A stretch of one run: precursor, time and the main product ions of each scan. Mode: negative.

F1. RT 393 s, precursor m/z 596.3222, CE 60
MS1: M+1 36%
61.9869=21  118.0282=100  131.1667=19  132.0444=26  144.0445=26  146.0239=24  148.1914=17  160.0392=65  442.5286=19

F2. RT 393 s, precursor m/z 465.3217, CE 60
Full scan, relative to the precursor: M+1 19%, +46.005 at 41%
50.0099=11  79.9558=13  96.9585=100  106.0307=11  119.0619=14  152.1438=12  172.0695=12

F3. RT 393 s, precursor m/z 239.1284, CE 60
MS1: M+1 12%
61.9869=13  63.8900=8  95.0487=60  101.9234=100  139.0294=8  139.0382=67

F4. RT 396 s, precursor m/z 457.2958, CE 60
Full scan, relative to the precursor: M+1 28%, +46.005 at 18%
60.9852=79  112.8420=94  246.0583=90  327.6653=82  405.1765=100

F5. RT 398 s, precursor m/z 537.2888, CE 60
61.9867=26  79.9555=66  96.9517=13  96.9586=100  351.1723=17  363.3051=16  460.8528=16

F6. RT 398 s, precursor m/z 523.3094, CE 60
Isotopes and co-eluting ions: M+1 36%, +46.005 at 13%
79.9558=100  95.9508=7  96.9587=36  372.7958=5  374.0387=4  415.9519=5

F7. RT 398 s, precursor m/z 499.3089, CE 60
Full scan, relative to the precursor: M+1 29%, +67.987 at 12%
52.0264=5  70.0306=6  77.9504=6  79.9558=34  87.9862=8  96.9586=100  262.9709=7

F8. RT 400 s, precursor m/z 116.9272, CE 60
99.9243=100  100.9243=9  116.9273=17

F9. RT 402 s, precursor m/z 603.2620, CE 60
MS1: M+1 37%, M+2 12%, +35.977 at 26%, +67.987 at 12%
61.9868=100  155.0441=59  162.1840=49  521.1176=79  527.0882=59  598.2502=58

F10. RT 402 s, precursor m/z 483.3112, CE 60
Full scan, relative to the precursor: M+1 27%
61.9869=100  63.0834=12  96.9582=13  125.9368=13

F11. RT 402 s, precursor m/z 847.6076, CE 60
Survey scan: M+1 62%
76.9980=68  103.9991=66  141.0252=79  408.0244=81  452.9675=88  489.1304=100  489.2037=82  720.6711=88  728.0884=90

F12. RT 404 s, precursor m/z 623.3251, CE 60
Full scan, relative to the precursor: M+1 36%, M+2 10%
57.0513=9  61.9869=9  79.9557=14  82.0432=9  95.9505=14  96.9586=100  143.9522=11  158.8463=11  166.1902=11  238.2157=9  291.1965=11  303.9324=12  521.0023=12

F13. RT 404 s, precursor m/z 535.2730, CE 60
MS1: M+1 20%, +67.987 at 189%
61.9869=39  79.9558=100  95.9507=19  96.9587=81  115.9284=9  225.9232=11  260.8476=10  341.9950=10  344.2627=9  362.3270=11  431.2858=11

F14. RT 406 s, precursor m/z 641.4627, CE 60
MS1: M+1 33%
59.6766=26  61.9867=100  65.5106=25  92.3407=42  560.8004=38

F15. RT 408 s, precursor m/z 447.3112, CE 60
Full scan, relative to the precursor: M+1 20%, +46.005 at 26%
62.4473=18  65.6876=19  68.6606=19  69.2802=18  71.4113=18  74.5897=18  92.3414=100  136.6308=20  166.4747=21  410.6547=19

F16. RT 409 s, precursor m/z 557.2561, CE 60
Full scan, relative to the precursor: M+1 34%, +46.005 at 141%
61.9868=100  96.9584=4  99.9240=7  115.9189=7  410.6619=4  494.5054=5

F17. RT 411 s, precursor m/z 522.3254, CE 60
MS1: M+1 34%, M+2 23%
53.0473=34  61.9868=58  73.0536=39  78.9573=92  79.9555=100  80.9825=52  96.9586=96  256.0163=59  519.6559=56

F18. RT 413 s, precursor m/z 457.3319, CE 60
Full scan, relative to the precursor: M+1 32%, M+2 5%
52.0536=23  56.0263=22  69.9561=26  93.0249=26  186.0334=33  408.1266=34  433.4574=33  457.3315=100

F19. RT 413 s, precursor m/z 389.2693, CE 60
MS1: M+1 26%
51.9049=31  57.0332=55  66.8868=38  69.0331=100  330.8270=43  344.9460=43  354.0043=45  370.3874=40  374.9666=41  389.2686=76

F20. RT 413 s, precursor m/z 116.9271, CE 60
99.9243=100  100.9245=9  116.9270=13

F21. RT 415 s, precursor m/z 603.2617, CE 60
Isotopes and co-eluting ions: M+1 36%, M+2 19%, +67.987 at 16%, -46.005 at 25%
66.9598=33  79.9558=100  148.8294=39  236.0090=43  597.3022=54

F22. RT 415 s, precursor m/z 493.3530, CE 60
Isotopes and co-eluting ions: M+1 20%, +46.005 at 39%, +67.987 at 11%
50.7594=18  50.9068=18  65.6289=21  79.9558=30  85.6904=22  86.8357=20  92.3409=100  101.7080=20  210.7989=21

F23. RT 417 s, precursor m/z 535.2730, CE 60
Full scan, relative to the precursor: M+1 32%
79.9558=100  83.0487=22  95.9508=33  96.9586=33  163.0058=13  535.2693=6

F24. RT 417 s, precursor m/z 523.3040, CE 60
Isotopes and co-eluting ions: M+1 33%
61.9868=13  78.9577=100  79.9558=16  96.9584=38  110.0822=9  137.0206=11  168.9026=10  250.0769=11  269.2140=11  406.6816=10  407.9439=13

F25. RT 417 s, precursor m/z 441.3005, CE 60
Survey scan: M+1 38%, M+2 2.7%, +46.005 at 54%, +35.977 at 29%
65.8788=71  66.3031=63  92.3417=100  120.6973=89  167.1002=72  395.4864=81

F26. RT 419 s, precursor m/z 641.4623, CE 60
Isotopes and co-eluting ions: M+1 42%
75.8819=70  133.9301=92  332.0244=94  453.1535=100  543.1728=78  546.2836=88

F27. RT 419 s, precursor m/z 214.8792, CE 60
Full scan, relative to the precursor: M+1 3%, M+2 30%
61.9869=61  122.8928=100  144.0077=5

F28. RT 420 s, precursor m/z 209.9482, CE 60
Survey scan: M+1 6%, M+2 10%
61.9868=100  67.4925=5  68.1610=4  69.8177=4  74.6484=5  156.5014=5  171.8777=7  186.9718=5

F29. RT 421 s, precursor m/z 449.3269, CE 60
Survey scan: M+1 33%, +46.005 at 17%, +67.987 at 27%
57.0330=100  73.0279=91  85.0349=55  96.9098=61  164.9853=61

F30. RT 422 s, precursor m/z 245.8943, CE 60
61.9869=100

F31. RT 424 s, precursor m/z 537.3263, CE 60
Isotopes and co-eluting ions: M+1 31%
61.9868=13  79.9557=87  81.9514=11  95.9507=32  96.9587=100  235.9133=8  248.9300=9  313.8048=9

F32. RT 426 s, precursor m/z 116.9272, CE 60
99.9244=100  100.9244=12  116.9272=14

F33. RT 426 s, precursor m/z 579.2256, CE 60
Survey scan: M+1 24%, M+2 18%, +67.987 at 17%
61.9868=61  66.9978=37  74.0835=38  74.0937=37  109.8646=44  116.0491=100  144.0444=44  224.7821=50  332.9533=51  379.9103=46  404.2345=42  523.8786=48

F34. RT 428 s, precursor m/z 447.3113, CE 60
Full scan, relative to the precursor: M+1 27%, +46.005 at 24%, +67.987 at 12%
59.2522=74  70.0986=100  75.5066=63  83.6614=71  109.0069=71  277.9241=81

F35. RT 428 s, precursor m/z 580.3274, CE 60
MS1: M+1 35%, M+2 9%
61.9868=13  116.0491=100  131.0364=14  144.0442=65  146.0596=22

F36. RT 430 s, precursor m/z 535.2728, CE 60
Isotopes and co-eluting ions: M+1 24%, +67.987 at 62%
61.9866=83  79.9557=100  83.0485=16  95.9509=15  96.9585=35  101.9353=14  163.1091=14  165.1625=13  230.0471=14  423.3000=18

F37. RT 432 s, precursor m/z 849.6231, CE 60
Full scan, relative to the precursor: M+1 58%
69.0331=30  83.0487=18  120.9933=16  214.9275=13  298.9307=12  345.2780=20  391.2851=23  457.3312=100  489.3252=16  587.0601=14

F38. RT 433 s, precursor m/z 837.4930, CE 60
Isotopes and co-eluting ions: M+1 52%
74.9523=69  87.9238=56  103.9185=100  277.3397=13  291.1362=16  470.3946=18

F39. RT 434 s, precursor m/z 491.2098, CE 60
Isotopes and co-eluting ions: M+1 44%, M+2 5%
99.9243=97  100.9321=11  115.9193=34  116.9271=100

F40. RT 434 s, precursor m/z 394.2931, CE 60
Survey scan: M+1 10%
57.0330=46  61.9297=7  63.9277=7  69.0331=100  70.0364=37  71.0486=11  79.9560=12  123.0802=13  164.8329=9  252.7321=9  303.7188=10  329.2763=16  345.2711=62  347.2872=54  357.2691=13  394.2939=58

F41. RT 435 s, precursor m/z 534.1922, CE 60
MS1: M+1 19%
70.0762=12  79.9560=100  96.9585=75  98.9588=14  193.0336=15  435.0070=15

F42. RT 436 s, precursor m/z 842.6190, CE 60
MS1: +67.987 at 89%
92.3434=100  139.9775=26  208.7172=26  343.8747=25  537.3370=24

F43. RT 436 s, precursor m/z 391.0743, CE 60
55.9060=11  57.0330=30  69.0330=100  71.0489=16  76.9597=13  105.9140=13  275.0115=13  327.2692=27  343.2640=62  345.2794=93  355.2663=18

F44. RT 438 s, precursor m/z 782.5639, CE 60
309.2216=5  311.2379=4  325.2538=5  327.2689=19  343.2639=44  345.2792=41  347.2951=5  355.2622=7  365.3047=5  389.2696=16  390.2742=6  391.2849=100

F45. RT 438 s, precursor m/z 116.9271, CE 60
99.9243=100  100.9244=10  116.9271=25

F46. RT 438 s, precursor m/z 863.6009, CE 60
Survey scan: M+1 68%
92.3442=100  93.5435=24  143.2789=30  190.6418=28  351.4724=31  521.1172=32  852.4672=39

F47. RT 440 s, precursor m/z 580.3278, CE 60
51.9237=10  61.9869=28  79.9555=17  80.9636=15  116.0494=100  144.0446=71  144.8792=12  146.0602=14  165.1683=13  330.9508=13  412.9306=13

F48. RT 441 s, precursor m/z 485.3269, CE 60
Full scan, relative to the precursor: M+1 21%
53.0693=67  64.0864=77  65.9390=78  80.0370=87  133.0624=100  143.0478=88  191.1923=90

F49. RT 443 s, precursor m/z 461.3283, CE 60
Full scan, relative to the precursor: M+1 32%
67.9548=82  69.0333=81  96.9587=93  222.2497=100  324.0059=92  428.3060=100

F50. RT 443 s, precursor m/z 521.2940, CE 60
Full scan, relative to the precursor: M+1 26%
61.9869=9  79.9558=99  95.9507=7  96.9586=100  151.0057=16  404.1968=4  491.2494=6

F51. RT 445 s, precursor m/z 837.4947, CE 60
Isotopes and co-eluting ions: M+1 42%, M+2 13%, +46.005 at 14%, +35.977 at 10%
65.4140=43  78.7278=40  87.9237=60  89.2874=41  92.3396=61  92.3447=100  102.5295=41  127.4677=39  145.5633=45  173.8295=39  201.8531=40

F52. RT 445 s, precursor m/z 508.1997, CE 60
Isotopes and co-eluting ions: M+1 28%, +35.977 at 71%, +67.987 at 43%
91.0669=46  96.9586=100  117.0307=45  118.8981=52  169.9887=51  272.3280=48  321.7529=53  384.1460=51

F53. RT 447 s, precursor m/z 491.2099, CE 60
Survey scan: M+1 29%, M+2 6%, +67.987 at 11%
61.9868=17  87.9235=22  90.9963=15  96.9587=17  99.9242=100  103.9186=67  114.8503=16  116.9273=88  157.8128=16  231.7725=15  380.4435=17  445.2051=21  456.3515=16

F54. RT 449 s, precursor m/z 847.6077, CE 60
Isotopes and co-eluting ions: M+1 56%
83.0485=71  164.9053=62  181.0848=61  278.8358=57  302.7928=69  329.0023=67  371.1259=69  394.1534=72  452.8448=86  455.3173=100  474.2795=79

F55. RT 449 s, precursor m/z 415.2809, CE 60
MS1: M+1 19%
72.0440=23  74.0233=22  87.0547=100  97.0390=17  99.0549=30  146.9452=16  230.7964=19  395.2755=19

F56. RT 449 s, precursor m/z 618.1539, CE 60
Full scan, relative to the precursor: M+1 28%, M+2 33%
61.9867=11  65.8829=7  160.8409=27  162.8380=100  176.9393=8  434.8800=8  507.6089=8

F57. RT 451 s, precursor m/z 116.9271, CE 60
99.9243=100  100.9244=10  116.9271=14

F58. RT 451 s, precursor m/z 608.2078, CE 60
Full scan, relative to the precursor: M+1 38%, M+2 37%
61.9868=100  85.9417=18  96.9586=100  103.9185=48  304.9659=22  315.8658=22  428.0532=21  439.9642=26

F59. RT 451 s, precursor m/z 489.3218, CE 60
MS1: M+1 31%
55.8331=14  58.4784=15  66.4210=18  75.4729=13  92.3430=100  149.4240=16  192.4101=18  208.9829=15  241.1710=18  489.3166=19

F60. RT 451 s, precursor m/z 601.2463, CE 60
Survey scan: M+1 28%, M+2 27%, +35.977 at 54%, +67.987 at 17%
61.9867=100  94.0008=40  99.9241=48  115.9193=47  187.1312=48  196.1926=42  254.9993=48  392.2530=47  439.4729=42  474.3019=40  506.1579=51  587.7646=44

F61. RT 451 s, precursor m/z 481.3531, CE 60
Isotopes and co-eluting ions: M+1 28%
57.6508=25  78.9570=31  92.3402=100  92.3452=45  109.7816=29  138.4093=36  151.2009=31  158.5349=29  184.2642=40  189.7067=32  219.4416=30  236.0343=30  363.8395=35

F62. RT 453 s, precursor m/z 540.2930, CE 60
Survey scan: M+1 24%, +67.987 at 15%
54.0389=5  61.9869=100  96.9584=10  109.0704=6

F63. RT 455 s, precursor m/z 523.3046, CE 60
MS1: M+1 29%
61.9867=6  78.9575=43  79.9557=26  96.9586=100  239.9487=7  294.0656=7  521.1621=6

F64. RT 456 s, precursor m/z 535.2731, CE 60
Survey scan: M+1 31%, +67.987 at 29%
59.9341=5  61.9869=11  79.9559=32  95.9506=8  96.9587=100  110.9668=7  402.9618=8

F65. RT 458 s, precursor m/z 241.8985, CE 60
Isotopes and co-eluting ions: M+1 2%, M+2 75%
61.9869=22  103.9187=100

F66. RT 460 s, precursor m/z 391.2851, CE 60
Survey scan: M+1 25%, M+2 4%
57.0329=18  69.0330=89  71.0486=18  83.0481=17  343.2642=29  391.2842=100

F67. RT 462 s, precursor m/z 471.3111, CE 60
57.1672=25  58.6360=29  61.9869=38  75.5294=29  77.5127=30  86.6462=30  88.1622=28  92.3395=31  92.3444=100  198.5731=31  397.0338=32

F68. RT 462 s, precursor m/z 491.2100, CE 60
52.2511=52  53.3476=50  61.9867=100  76.2402=61  92.3453=61  119.6026=61  157.6060=67

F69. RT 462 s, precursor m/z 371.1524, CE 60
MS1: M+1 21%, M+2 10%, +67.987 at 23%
99.9244=100  108.8850=19  116.9268=80  248.1598=19  289.2430=21

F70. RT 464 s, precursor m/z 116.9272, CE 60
99.9243=100  100.9244=11  116.9271=15

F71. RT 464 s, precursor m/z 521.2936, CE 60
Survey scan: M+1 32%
79.9558=100  96.9586=96  134.1421=7  178.8934=9  273.9674=7  282.3442=9

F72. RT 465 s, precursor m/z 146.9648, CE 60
61.9869=100

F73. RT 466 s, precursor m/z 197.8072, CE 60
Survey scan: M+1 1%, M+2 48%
61.9868=40  98.9214=4  160.8408=27  162.8379=100

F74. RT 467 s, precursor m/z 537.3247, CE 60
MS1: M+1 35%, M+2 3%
61.9867=8  79.9560=7  95.9507=16  96.9585=100  290.9465=4  351.0173=4  422.4481=5  474.9484=4

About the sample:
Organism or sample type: Rattus norvegicus
Mass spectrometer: Thermo Q Exactive Orbitrap
Time: 2 weeks
Material: feces
Dose: 100 mg/kg body weight
Health: CCl4-induced liver fibrosis
This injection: chromatography: Reversed phase; ACQUITY UPLC HSS T3 (100 x 2.1mm, 1.8um)
Data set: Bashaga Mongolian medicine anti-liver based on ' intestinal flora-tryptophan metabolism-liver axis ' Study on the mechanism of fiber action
